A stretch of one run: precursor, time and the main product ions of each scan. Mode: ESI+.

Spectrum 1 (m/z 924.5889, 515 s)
924.587 999
922.012 971
501.242 261
923.011 249
473.316 153
365.109 145
475.349 145
752.490 141
473.262 137
875.560 135
179.176 129
80.941 125
107.106 125
474.314 125
612.555 123
374.736 121
402.759 121
368.432 119
386.705 119
771.672 119
325.216 117
863.587 117

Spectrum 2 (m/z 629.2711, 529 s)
629.273 999
359.031 133
627.549 132
225.045 106
373.097 92
355.066 85
95.082 80
197.084 74
389.163 74
255.152 73
249.076 72
80.944 71
507.316 71
360.013 70
626.538 70
119.082 68
371.103 68
121.099 67
256.717 66
287.091 66
342.033 66
497.354 66

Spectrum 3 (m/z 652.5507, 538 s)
652.551 999
295.195 186
85.025 172
133.097 170
163.161 166
162.145 157
185.080 155
337.106 148
151.154 146
186.152 146
122.106 143
165.167 143
236.101 143
165.207 141
191.102 141
296.207 139
107.089 137
121.099 137
256.818 137
143.085 134
480.699 134
167.036 132

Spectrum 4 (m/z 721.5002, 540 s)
721.499 999
659.501 45
274.247 30
252.228 28
345.958 28
589.353 24
107.083 23
81.069 23
168.104 23
168.034 23
624.473 23
95.100 22
257.249 22
281.241 22
150.135 22
263.275 22
127.111 21
350.926 21
366.289 21
211.080 21
279.121 20
428.325 20

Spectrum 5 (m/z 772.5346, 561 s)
772.534 999
124.089 61
490.653 56
725.737 56
545.027 52
374.921 50
198.861 50
610.482 50
87.045 49
692.088 49
428.524 45
610.368 45
87.978 44
321.741 44
399.836 44
444.668 44
335.900 44
440.791 44
625.802 44
191.039 43
217.045 43
383.078 43

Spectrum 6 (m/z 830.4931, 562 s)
772.532 999
773.531 474
258.816 270
205.124 217
184.070 215
774.541 215
428.698 206
200.858 155
400.205 155
115.075 151
402.725 151
211.048 149
362.831 147
303.227 145
83.988 142
166.097 142
427.232 138
488.084 138
496.185 136
244.846 134
586.423 134
707.520 134

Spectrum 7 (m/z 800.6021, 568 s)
800.605 999
132.101 157
313.274 105
428.758 105
372.742 100
132.118 98
176.136 98
271.139 97
758.388 95
643.428 92
335.268 91
254.822 89
383.000 89
280.875 88
97.103 86
188.179 86
256.825 85
743.467 85
178.105 83
663.249 82
184.071 81
262.035 79

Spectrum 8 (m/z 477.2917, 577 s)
253.040 999
184.885 799
104.048 472
85.101 436
310.106 436
256.262 406
101.055 388
300.899 369
309.105 357
130.094 351
303.113 333
153.052 327
270.318 327
375.282 327
140.896 315
177.983 309
226.177 303
181.086 297
239.148 297
151.103 291
228.115 291
307.106 291

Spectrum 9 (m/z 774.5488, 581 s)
774.549 999
374.733 191
425.746 139
254.826 104
49.959 76
457.714 75
715.496 75
346.271 67
352.420 66
99.044 65
258.815 64
430.117 64
450.750 64
430.694 63
432.925 62
448.701 60
664.509 60
507.765 59
200.864 56
399.824 56
504.299 56
526.452 56

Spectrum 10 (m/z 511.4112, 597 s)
511.412 999
149.072 145
348.991 120
95.081 110
162.997 110
254.247 110
101.055 107
262.252 105
315.076 105
184.884 104
109.096 102
419.074 102
330.190 99
174.132 97
168.032 95
245.139 94
283.252 92
284.176 92
427.228 92
125.089 89
142.937 85
224.068 85

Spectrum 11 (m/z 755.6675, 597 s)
432.694 999
490.654 764
430.694 707
434.692 648
488.657 625
376.735 374
372.739 360
486.659 345
258.816 300
383.756 269
163.073 255
292.268 238
146.056 229
256.821 229
385.830 229
257.202 224
374.735 221
541.652 215
254.821 207
470.326 201
535.687 195
301.803 190

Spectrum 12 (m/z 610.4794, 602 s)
610.479 999
312.290 119
180.061 110
592.451 106
341.228 100
287.176 92
96.921 88
140.900 88
313.289 88
177.116 85
254.821 83
395.024 83
137.059 81
269.181 80
585.648 80
164.077 79
123.078 77
319.118 77
362.246 76
211.041 75
128.084 74
249.123 74

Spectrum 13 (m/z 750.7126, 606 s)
430.699 999
432.692 960
374.734 712
372.736 550
427.740 276
488.661 268
256.820 259
483.697 257
425.742 246
254.826 244
376.734 237
434.691 222
198.864 218
316.780 218
258.821 216
314.778 216
428.702 216
485.708 216
371.771 188
133.084 162
495.581 158
346.017 155

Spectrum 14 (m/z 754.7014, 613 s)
488.651 999
432.690 866
430.697 733
490.652 491
434.690 440
436.680 435
486.658 433
376.727 300
428.708 298
483.699 273
370.738 269
541.654 240
546.601 213
374.739 206
432.736 189
429.732 175
254.820 173
485.694 173
372.738 158
430.747 158
413.367 155
214.889 153

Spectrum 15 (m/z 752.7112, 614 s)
430.697 999
432.692 743
374.733 486
488.653 421
486.656 402
372.732 393
434.689 343
256.818 303
376.729 299
489.680 282
482.741 246
428.695 233
429.820 214
335.259 202
490.663 202
541.664 196
314.777 181
483.701 172
536.704 162
427.738 156
429.736 156
431.733 156

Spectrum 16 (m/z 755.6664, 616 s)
432.694 999
490.651 861
488.659 820
430.696 572
434.692 322
376.734 254
374.733 248
256.820 231
543.659 228
428.695 224
254.827 222
370.744 215
436.686 205
485.694 184
258.819 181
545.663 177
486.656 175
111.122 145
487.694 141
357.876 139
548.612 135
372.734 134

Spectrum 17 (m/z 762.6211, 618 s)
548.610 999
546.611 814
604.581 440
550.605 404
545.661 353
487.694 279
490.652 245
606.583 243
432.694 239
374.736 232
547.649 220
256.815 188
430.697 184
488.663 159
496.717 151
601.601 149
486.654 147
258.826 145
375.075 143
703.499 135
515.337 133
441.724 130

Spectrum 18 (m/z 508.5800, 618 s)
508.581 999
80.947 251
156.947 178
375.320 175
82.945 161
391.000 161
489.810 149
265.276 147
181.150 137
196.866 135
284.302 130
297.158 130
253.260 128
330.991 128
227.089 125
277.960 121
337.110 121
375.813 121
162.051 118
271.011 118
319.196 118
335.138 118

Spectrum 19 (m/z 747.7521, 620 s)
372.738 999
430.694 635
374.731 440
427.742 423
370.740 402
256.820 375
425.738 307
369.775 275
428.698 231
367.784 218
423.743 184
429.737 171
480.741 171
269.181 148
316.775 146
427.839 136
478.753 136
477.788 133
482.741 133
349.930 131
371.777 131
534.701 129

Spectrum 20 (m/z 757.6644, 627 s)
490.651 999
488.656 727
254.823 426
546.609 381
434.689 375
436.687 366
432.689 354
548.610 344
430.692 330
372.730 315
428.699 291
486.669 237
388.717 217
256.822 213
374.733 213
196.864 172
544.620 166
376.727 156
318.768 152
405.372 141
314.780 129
364.880 129

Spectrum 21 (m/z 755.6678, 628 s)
490.651 999
434.686 759
432.692 719
488.653 656
430.697 373
486.653 340
374.736 243
254.828 223
256.818 205
376.734 200
546.617 195
436.685 168
429.725 145
428.701 143
117.084 130
316.781 118
258.817 117
615.667 108
328.007 107
370.741 107
374.389 107
543.646 107

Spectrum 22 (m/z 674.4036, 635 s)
558.486 999
559.488 526
560.491 147
559.540 107
351.007 95
282.281 85
198.863 83
502.355 80
255.239 79
172.110 78
138.900 74
476.963 74
503.809 74
318.136 73
295.093 70
328.170 69
505.814 69
614.337 69
226.129 68
264.891 68
555.561 68
126.103 65

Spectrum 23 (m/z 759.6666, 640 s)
490.651 999
548.609 788
430.698 679
546.613 559
488.655 513
432.695 427
550.604 385
544.624 320
256.818 301
374.736 288
434.692 273
486.660 225
254.820 211
314.777 200
196.866 195
436.689 189
441.721 166
372.741 165
587.532 161
312.782 159
258.816 146
370.742 137

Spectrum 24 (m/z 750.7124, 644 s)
430.696 999
432.693 870
486.657 517
428.702 495
374.734 461
372.739 432
488.654 385
483.700 342
376.731 300
254.822 267
370.743 246
429.734 231
487.694 225
434.689 209
485.690 194
425.737 183
427.737 170
312.780 163
371.777 142
254.854 137
480.740 137
484.745 135

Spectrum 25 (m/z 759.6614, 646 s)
488.652 999
492.651 843
490.653 793
546.615 675
548.612 525
254.823 374
432.691 352
196.863 307
436.689 275
550.605 240
434.694 233
430.703 201
256.827 187
372.736 180
260.820 141
316.780 139
314.780 134
370.743 134
374.733 124
545.653 124
494.084 122
330.757 117

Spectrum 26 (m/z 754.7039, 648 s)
488.656 999
432.693 811
434.689 498
430.701 430
256.819 420
486.657 369
370.738 240
487.694 234
485.696 224
483.692 192
376.736 191
544.613 165
546.620 162
374.728 148
254.823 146
484.727 145
113.060 143
258.818 134
488.716 132
542.701 127
357.885 121
428.700 115

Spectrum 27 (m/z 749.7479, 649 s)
430.695 999
374.733 962
432.690 755
428.704 634
372.735 513
483.703 508
427.736 445
256.821 417
429.737 411
431.732 346
370.741 294
485.703 270
486.659 262
376.730 255
478.751 244
488.657 236
434.685 227
480.743 223
572.493 205
423.742 203
373.773 190
254.824 184

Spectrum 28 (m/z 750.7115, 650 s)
430.696 999
432.694 951
372.739 699
374.732 654
488.654 470
376.736 371
434.692 340
428.702 332
314.779 287
256.820 246
429.735 236
370.736 222
427.738 215
487.694 214
483.697 195
481.699 193
485.693 192
425.742 186
370.767 180
369.774 168
486.661 168
198.861 161

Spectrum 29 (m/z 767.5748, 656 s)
254.827 999
608.564 695
490.650 686
606.566 555
430.689 530
432.692 508
372.735 421
370.741 410
256.818 407
550.604 366
312.785 324
554.604 301
552.597 296
258.818 279
488.657 276
546.614 265
612.549 265
604.569 246
376.730 240
664.526 234
486.655 218
152.069 215

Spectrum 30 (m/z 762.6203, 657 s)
548.615 999
490.651 812
432.695 693
488.650 666
430.701 522
550.607 520
552.600 479
546.616 446
370.737 440
494.655 358
604.574 337
254.826 282
606.568 280
372.738 249
544.609 224
486.657 210
602.580 197
256.816 185
374.730 162
672.552 148
82.944 146
198.860 140

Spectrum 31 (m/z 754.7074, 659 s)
488.652 999
490.652 893
486.659 861
432.694 674
430.697 623
434.687 579
256.820 497
436.683 450
254.823 411
485.699 268
428.704 262
483.698 253
378.729 251
376.735 206
372.737 205
546.613 199
431.731 197
374.734 179
429.729 179
541.653 160
434.744 154
316.777 149

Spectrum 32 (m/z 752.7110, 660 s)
432.694 999
430.698 818
488.653 581
372.737 409
486.656 390
374.735 365
490.650 238
428.699 207
434.689 207
485.697 201
483.693 195
256.819 185
487.687 177
427.736 170
482.734 161
254.822 157
376.733 145
538.691 140
484.731 138
481.706 137
258.816 133
87.041 120

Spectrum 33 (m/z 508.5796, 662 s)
508.581 999
256.297 172
282.282 133
246.270 132
99.117 121
254.258 113
422.712 105
464.515 102
213.082 99
506.381 96
135.042 94
505.420 94
506.614 94
80.944 91
293.333 90
335.007 87
401.069 87
270.308 85
304.166 85
426.802 85
441.324 84
453.218 84

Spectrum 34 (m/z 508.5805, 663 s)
508.579 999
121.064 120
282.281 117
220.975 115
447.258 115
254.242 112
263.014 112
124.097 110
274.932 109
215.067 107
427.199 105
258.811 104
107.967 102
228.225 100
256.300 100
123.043 97
506.341 97
151.005 92
366.222 92
366.134 89
337.106 85
463.170 85

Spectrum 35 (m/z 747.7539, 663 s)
372.738 999
428.702 915
374.731 841
425.740 611
430.696 559
376.734 444
432.697 409
427.740 353
371.775 309
369.779 280
426.779 261
370.739 244
483.699 242
429.737 232
478.745 211
256.817 207
316.770 207
481.705 198
144.087 165
367.780 165
609.080 156
82.941 146

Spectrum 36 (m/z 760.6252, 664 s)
492.650 999
546.611 892
490.654 793
548.607 740
430.694 704
432.693 699
550.606 630
434.685 590
258.818 380
604.569 344
374.731 340
428.701 317
256.821 304
552.606 284
392.705 232
316.779 212
314.775 194
254.822 177
602.566 177
388.712 172
200.028 170
372.736 161

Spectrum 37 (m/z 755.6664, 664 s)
432.693 999
488.651 850
434.688 826
490.651 660
486.658 457
374.732 412
430.698 409
487.692 260
483.704 249
372.734 243
485.695 243
256.819 235
370.747 221
254.820 219
376.741 209
546.610 208
544.622 184
314.774 169
429.738 144
427.738 134
428.695 128
436.680 126

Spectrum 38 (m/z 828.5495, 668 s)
166.096 999
165.110 302
167.098 101
124.087 74
163.099 68
164.118 61
107.061 57
367.784 41

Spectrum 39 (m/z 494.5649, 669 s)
494.564 999
242.282 153
324.177 124
233.069 122
147.020 121
337.095 121
148.982 117
198.859 116
491.281 116
352.016 112
437.225 110
256.252 107
209.109 97
260.816 95
251.044 92
174.013 90
242.245 88
158.971 87
196.866 87
101.068 85
351.137 80
205.047 75

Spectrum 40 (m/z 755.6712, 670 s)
490.650 999
488.654 803
432.693 708
430.695 590
256.819 362
434.690 343
374.733 296
254.823 272
487.687 263
376.732 228
372.740 215
485.698 212
546.616 174
486.654 169
436.682 155
544.614 155
488.736 134
196.867 132
430.435 129
431.729 129
428.700 128
540.701 123

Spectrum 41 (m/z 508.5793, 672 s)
508.580 999
215.114 209
300.672 199
254.252 196
185.879 178
232.839 172
282.277 172
190.019 170
249.158 170
356.079 167
209.075 159
239.083 159
296.858 154
97.101 151
191.185 151
104.004 148
167.036 148
270.325 148
337.092 146
475.098 143
98.914 140
258.817 140

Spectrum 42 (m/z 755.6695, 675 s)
488.654 999
490.653 719
430.697 556
432.693 480
434.692 390
372.739 283
370.738 272
546.612 244
544.617 232
486.660 212
256.821 200
428.703 199
487.696 174
436.687 170
492.651 151
196.866 143
254.826 142
432.753 140
485.693 139
312.786 114
165.090 111
376.729 108

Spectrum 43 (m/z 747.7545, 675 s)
430.695 999
372.739 757
427.738 507
428.702 476
374.737 344
371.774 309
425.744 283
314.777 252
370.743 235
256.822 231
369.780 200
432.691 187
480.738 185
483.697 185
485.717 167
486.652 166
198.870 161
481.702 161
254.826 158
429.731 158
482.737 153
316.778 148

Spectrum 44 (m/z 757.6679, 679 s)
490.652 999
488.653 911
546.611 762
434.690 528
432.693 498
430.696 390
544.615 388
256.821 383
548.616 374
486.660 354
487.700 350
485.705 300
428.704 291
543.651 250
254.823 225
374.739 214
370.738 192
312.779 178
436.685 171
494.651 160
499.285 158
489.003 156

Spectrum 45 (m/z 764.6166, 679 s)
550.606 999
548.609 829
546.619 615
430.695 606
432.693 510
488.656 458
374.731 390
552.606 344
428.696 294
434.690 288
376.732 267
256.825 243
254.820 235
606.567 231
196.860 218
428.736 218
200.857 214
604.562 208
198.862 199
492.652 195
494.721 187
392.701 183

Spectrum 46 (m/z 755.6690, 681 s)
432.693 999
488.654 999
490.654 885
434.684 528
256.820 423
430.699 372
428.690 338
485.696 314
544.619 282
370.740 277
254.821 245
486.660 228
372.741 192
374.737 185
546.617 173
548.617 156
378.722 146
487.699 146
429.733 134
65.021 131
487.777 121
322.080 117

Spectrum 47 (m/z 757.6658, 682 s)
490.652 999
488.654 822
434.693 575
548.607 511
432.693 448
546.613 445
256.820 396
544.617 393
430.699 377
428.697 327
372.738 321
436.686 306
485.697 259
312.782 252
370.743 240
374.730 212
487.687 162
543.656 155
489.685 153
254.820 151
256.867 130
196.871 127

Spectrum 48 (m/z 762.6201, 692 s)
548.608 999
546.611 694
488.652 582
430.693 548
432.694 510
552.600 475
550.609 429
372.737 410
490.655 386
314.778 374
256.818 311
604.576 275
544.609 257
606.564 245
374.736 237
258.815 230
428.696 225
434.689 184
254.823 172
392.957 158
127.017 156
759.575 148

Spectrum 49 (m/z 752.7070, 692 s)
488.653 999
430.696 912
486.654 868
432.692 841
429.734 533
376.731 487
254.820 466
378.721 348
434.687 341
428.697 325
256.820 298
314.776 279
485.699 270
372.736 252
196.862 244
374.732 241
370.741 204
483.706 189
487.697 173
258.810 171
427.742 169
480.737 158

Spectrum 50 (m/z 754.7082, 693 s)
432.694 999
488.655 575
486.654 415
490.653 402
430.696 343
372.736 323
434.689 320
485.700 247
483.705 237
428.699 205
487.695 193
546.606 187
370.739 178
254.822 176
492.654 154
256.822 117
540.699 107
196.867 103
536.707 101
492.435 100
232.975 99
383.748 94

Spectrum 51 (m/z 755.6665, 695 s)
488.658 999
490.654 924
432.692 896
434.690 677
430.696 670
486.662 434
546.624 432
544.620 370
374.731 315
428.697 278
256.820 269
436.682 269
372.736 251
376.728 227
258.814 216
254.822 214
487.690 201
378.728 199
485.694 194
370.744 190
305.100 181
257.103 170

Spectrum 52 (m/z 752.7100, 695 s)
430.697 999
432.693 828
488.655 710
434.688 586
372.737 518
374.731 500
485.695 438
490.653 400
428.700 396
486.663 303
376.730 277
345.153 213
483.693 206
492.654 202
540.687 202
370.743 173
256.823 159
318.813 155
314.786 147
431.735 147
510.578 147
196.860 145

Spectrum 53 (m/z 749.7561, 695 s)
430.694 999
374.733 954
428.697 664
432.694 659
372.740 601
314.779 539
486.656 419
434.693 410
485.692 391
370.743 389
427.741 363
258.814 322
425.734 311
198.862 292
369.775 288
488.660 273
376.737 258
430.741 208
426.773 189
747.631 165
111.086 163
487.701 163

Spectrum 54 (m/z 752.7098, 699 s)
430.697 999
432.691 961
434.690 771
488.653 761
254.821 614
486.658 540
483.699 493
428.699 470
372.736 410
256.823 394
482.732 296
374.736 282
425.736 233
485.694 204
261.986 193
258.815 188
312.781 188
429.727 188
198.857 179
538.688 179
371.774 175
480.743 175

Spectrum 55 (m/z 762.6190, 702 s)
548.611 999
546.613 907
550.609 766
604.576 583
606.575 342
486.656 323
544.612 310
547.650 307
432.690 249
430.689 238
488.655 201
254.824 199
602.577 199
198.860 170
545.644 168
441.713 161
117.157 153
552.606 153
601.608 131
382.079 129
372.736 127
642.536 127

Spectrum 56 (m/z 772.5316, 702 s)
432.693 999
254.825 755
550.610 525
430.698 488
372.738 481
548.610 434
370.738 429
434.690 429
488.652 361
256.822 345
490.652 319
546.613 307
312.781 293
314.777 272
198.857 270
428.697 258
610.561 246
255.234 242
243.179 211
316.770 199
606.579 195
608.571 190

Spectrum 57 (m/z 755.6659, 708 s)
490.655 999
488.653 648
543.652 641
432.692 600
492.651 543
546.616 520
485.692 490
255.228 463
538.700 388
541.663 374
486.658 319
487.690 278
540.701 276
428.700 255
374.729 249
483.700 246
753.043 237
372.736 217
542.690 214
430.697 212
436.689 205
595.713 205

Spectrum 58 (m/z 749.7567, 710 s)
430.701 999
432.696 585
374.735 557
428.698 365
488.655 320
367.784 297
372.738 286
371.778 275
254.822 260
198.864 243
429.742 237
480.745 233
258.817 228
483.703 226
486.658 213
425.740 203
434.692 194
430.772 192
457.280 188
256.816 179
378.728 175
255.230 169

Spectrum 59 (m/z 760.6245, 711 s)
548.614 999
546.612 741
488.658 453
550.610 427
604.571 415
490.650 387
543.657 251
547.649 210
545.646 201
430.694 173
602.576 164
434.685 145
601.615 145
436.692 122
470.758 121
599.610 121
549.657 117
341.802 115
544.613 108
130.097 106
401.333 106
491.685 102

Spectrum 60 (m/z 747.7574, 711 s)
430.695 999
372.738 811
427.735 585
374.734 536
370.737 368
428.700 353
478.748 344
425.741 312
432.697 297
485.696 278
429.737 263
255.234 261
312.779 256
254.824 251
423.742 241
486.657 229
480.747 227
482.734 219
431.732 197
376.733 192
196.873 178
217.165 173

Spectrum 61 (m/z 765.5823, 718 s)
550.607 999
548.608 914
606.575 517
604.576 408
608.572 368
281.245 365
552.604 336
546.614 331
490.650 257
254.821 221
492.653 198
488.655 178
256.819 172
486.657 172
602.572 165
610.574 159
432.692 155
662.529 152
372.730 138
282.248 136
374.728 127
660.525 124

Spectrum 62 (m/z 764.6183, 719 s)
492.651 999
254.821 954
432.694 737
550.607 714
281.247 700
486.656 666
430.696 655
606.570 638
548.613 618
256.817 596
488.657 593
494.650 545
490.655 477
546.615 426
374.735 423
434.696 412
604.568 401
552.605 381
316.778 361
372.740 361
198.856 336
436.686 325

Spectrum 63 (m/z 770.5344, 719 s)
608.566 999
664.531 667
610.563 498
606.562 382
662.533 351
254.822 332
546.616 268
554.597 266
488.659 256
666.524 247
548.611 244
428.702 228
552.604 225
606.645 225
662.681 225
434.693 202
370.740 195
478.740 190
110.072 183
254.141 183
384.784 183
604.573 173

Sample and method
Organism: Porites
MS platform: maXis
Study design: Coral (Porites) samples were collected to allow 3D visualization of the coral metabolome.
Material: coral tissue
Title: 3D Coral Metabolomics
